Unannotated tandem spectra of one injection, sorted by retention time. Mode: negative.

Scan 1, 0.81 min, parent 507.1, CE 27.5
253.0 / 1.00

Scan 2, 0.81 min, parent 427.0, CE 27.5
131.1 / 0.04, 173.0 / 1.00

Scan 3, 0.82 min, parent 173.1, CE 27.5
113.0 / 0.01, 129.0 / 0.01, 131.2 / 1.00, 155.0 / 0.03, 173.0 / 0.18

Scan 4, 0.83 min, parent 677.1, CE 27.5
221.1 / 0.05, 263.0 / 0.01, 280.9 / 0.04, 323.2 / 0.03, 340.9 / 0.31, 383.1 / 0.03, 424.3 / 0.02, 425.1 / 0.16, 443.0 / 0.02, 485.1 / 0.04, 503.1 / 1.00

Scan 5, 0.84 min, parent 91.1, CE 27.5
59.0 / 0.05, 70.9 / 0.07, 89.0 / 0.03, 91.0 / 1.00

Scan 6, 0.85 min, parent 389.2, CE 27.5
122.1 / 0.02, 164.9 / 0.50, 166.0 / 0.01, 285.0 / 0.34, 328.0 / 0.17, 329.1 / 0.02, 345.0 / 0.02, 346.1 / 0.02, 372.0 / 1.00, 373.0 / 0.01

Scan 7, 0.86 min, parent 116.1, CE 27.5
116.1 / 1.00

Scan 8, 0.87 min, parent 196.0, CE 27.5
59.1 / 0.03, 109.9 / 0.06, 129.0 / 0.06, 134.0 / 0.37, 136.1 / 0.01, 150.5 / 0.01, 151.3 / 0.02, 152.1 / 0.06, 154.0 / 1.00, 158.9 / 0.01, 164.9 / 0.06, 176.9 / 0.03, 178.0 / 0.17, 196.0 / 0.02

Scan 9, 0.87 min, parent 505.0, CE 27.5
160.9 / 0.09, 162.1 / 0.04, 178.9 / 0.32, 180.0 / 0.23, 181.0 / 0.03, 221.1 / 0.10, 222.1 / 0.07, 281.2 / 0.06, 282.0 / 0.08, 323.1 / 0.16, 324.2 / 0.27, 325.1 / 0.05, 341.0 / 0.58, 341.9 / 1.00, 343.0 / 0.07, 383.1 / 0.03, 384.2 / 0.06, 425.3 / 0.13, 426.0 / 0.24, 443.3 / 0.09, 444.0 / 0.16, 486.1 / 0.11

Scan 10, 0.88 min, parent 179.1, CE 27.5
76.8 / 0.01, 118.9 / 0.01, 136.0 / 0.36, 137.0 / 0.02, 143.0 / 0.01, 150.2 / 0.01, 151.0 / 0.04, 161.0 / 0.04, 178.9 / 1.00

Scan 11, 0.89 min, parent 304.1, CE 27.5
96.9 / 0.03, 109.9 / 1.00, 147.9 / 0.03, 176.0 / 0.06, 192.9 / 0.07, 206.0 / 0.16, 210.0 / 0.02, 224.0 / 0.09, 225.0 / 0.02

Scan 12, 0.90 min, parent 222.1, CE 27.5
64.0 / 0.06, 78.9 / 1.00, 79.8 / 0.01, 98.1 / 0.02, 142.0 / 0.08, 158.0 / 0.02, 162.0 / 0.01, 177.1 / 0.01, 178.2 / 0.07, 179.9 / 0.88, 181.0 / 0.04, 204.1 / 0.06, 205.0 / 0.01, 206.3 / 0.01

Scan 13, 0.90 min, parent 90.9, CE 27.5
58.9 / 0.06, 71.0 / 0.09, 89.0 / 0.05, 90.9 / 1.00

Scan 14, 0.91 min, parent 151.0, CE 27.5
107.9 / 0.05, 151.0 / 1.00

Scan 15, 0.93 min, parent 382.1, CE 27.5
115.0 / 0.05, 134.0 / 0.12, 135.0 / 0.01, 206.0 / 1.00, 207.1 / 0.08, 232.0 / 0.03, 250.0 / 0.31, 251.1 / 0.03, 266.1 / 0.14, 267.1 / 0.02, 364.1 / 0.05

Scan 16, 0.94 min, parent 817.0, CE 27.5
323.0 / 0.04, 340.9 / 0.13, 383.1 / 0.01, 424.8 / 0.06, 503.1 / 0.37, 545.2 / 0.12, 587.0 / 0.15, 605.0 / 0.24, 665.1 / 1.00

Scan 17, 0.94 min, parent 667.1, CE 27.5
221.0 / 0.04, 250.8 / 0.03, 280.9 / 0.03, 323.1 / 0.10, 324.1 / 0.07, 340.9 / 0.68, 342.1 / 0.33, 383.2 / 0.02, 384.1 / 0.02, 424.2 / 0.02, 425.0 / 0.21, 425.9 / 0.07, 442.9 / 0.03, 503.0 / 1.00, 504.0 / 0.78, 545.2 / 0.06, 546.3 / 0.08, 587.1 / 0.06, 588.2 / 0.14, 605.0 / 0.14, 606.0 / 0.22, 648.0 / 0.02

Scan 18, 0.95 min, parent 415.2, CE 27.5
119.1 / 0.02, 125.0 / 0.02, 131.0 / 0.04, 142.9 / 0.20, 149.0 / 0.03, 161.0 / 0.20, 179.0 / 1.00, 221.1 / 0.11, 233.0 / 0.02, 235.1 / 0.16, 245.1 / 0.02, 253.2 / 0.39, 262.9 / 0.04, 281.0 / 0.03, 323.2 / 0.02, 341.0 / 0.03, 354.9 / 0.01, 397.1 / 0.02

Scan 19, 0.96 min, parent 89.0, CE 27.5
71.0 / 0.01, 89.0 / 1.00

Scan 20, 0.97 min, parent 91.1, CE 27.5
59.0 / 0.06, 71.0 / 0.08, 89.0 / 0.04, 90.9 / 1.00

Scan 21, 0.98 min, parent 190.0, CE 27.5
89.0 / 0.08, 145.9 / 1.00

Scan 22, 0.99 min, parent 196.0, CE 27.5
72.0 / 0.02, 74.9 / 0.01, 78.9 / 1.00, 88.9 / 0.03, 109.0 / 0.02, 128.9 / 0.10, 134.2 / 0.10, 135.1 / 0.24, 151.3 / 0.09, 152.0 / 0.45, 152.9 / 0.02, 154.0 / 0.01, 159.0 / 0.02, 164.9 / 0.02, 177.0 / 0.34, 178.0 / 0.07, 179.0 / 0.75, 180.0 / 0.01

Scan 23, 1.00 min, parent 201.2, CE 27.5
114.0 / 0.02, 156.0 / 1.00, 157.1 / 0.03, 183.1 / 0.01

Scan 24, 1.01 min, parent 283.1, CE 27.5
151.0 / 1.00, 152.1 / 0.06

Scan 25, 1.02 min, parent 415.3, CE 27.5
130.9 / 0.02, 143.0 / 0.13, 160.5 / 0.04, 161.1 / 0.12, 162.0 / 0.01, 178.9 / 1.00, 180.0 / 0.06, 221.0 / 0.27, 235.1 / 0.09, 250.0 / 0.03, 250.7 / 0.02, 253.1 / 0.08, 262.9 / 0.04, 281.0 / 0.09, 310.9 / 0.02, 323.1 / 0.13, 340.9 / 0.13, 366.1 / 0.03, 378.1 / 0.04, 384.4 / 0.02, 396.5 / 0.02, 397.3 / 0.02

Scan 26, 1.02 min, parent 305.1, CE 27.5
110.9 / 1.00

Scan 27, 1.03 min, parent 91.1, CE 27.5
58.9 / 0.06, 70.9 / 0.09, 88.9 / 0.04, 90.9 / 1.00

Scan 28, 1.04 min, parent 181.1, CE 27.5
122.1 / 0.06, 137.1 / 0.07, 138.0 / 0.70, 139.0 / 0.05, 181.0 / 1.00

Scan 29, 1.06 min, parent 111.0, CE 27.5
110.9 / 1.00

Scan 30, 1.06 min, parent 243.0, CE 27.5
139.9 / 0.01, 152.9 / 1.00, 183.1 / 0.18

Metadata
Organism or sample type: Rattus norvegicus
Instrument: Thermo Q Exactive Orbitrap
Study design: Study of cerebral metabolite pools in rat brain after acute cocaine injection and after withdrawal following repeated cocaine, compared with controls.
Preparation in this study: Brain hemisphere flash frozen in liquid nitrogen; reversed phase ACE Excel 2 C18-PFP column (100 x 2.1 mm, 2 um); Thermo Q Exactive Orbitrap, positive and negative modes.
Sample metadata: method: negative mode, reversed phase C18-PFP; material: brain tissue; chromatography: Reversed phase; ACE Excel 2 C18-PFP (100 x 2.1mm, 2um)
Project: Cocaine administration and withdrawal
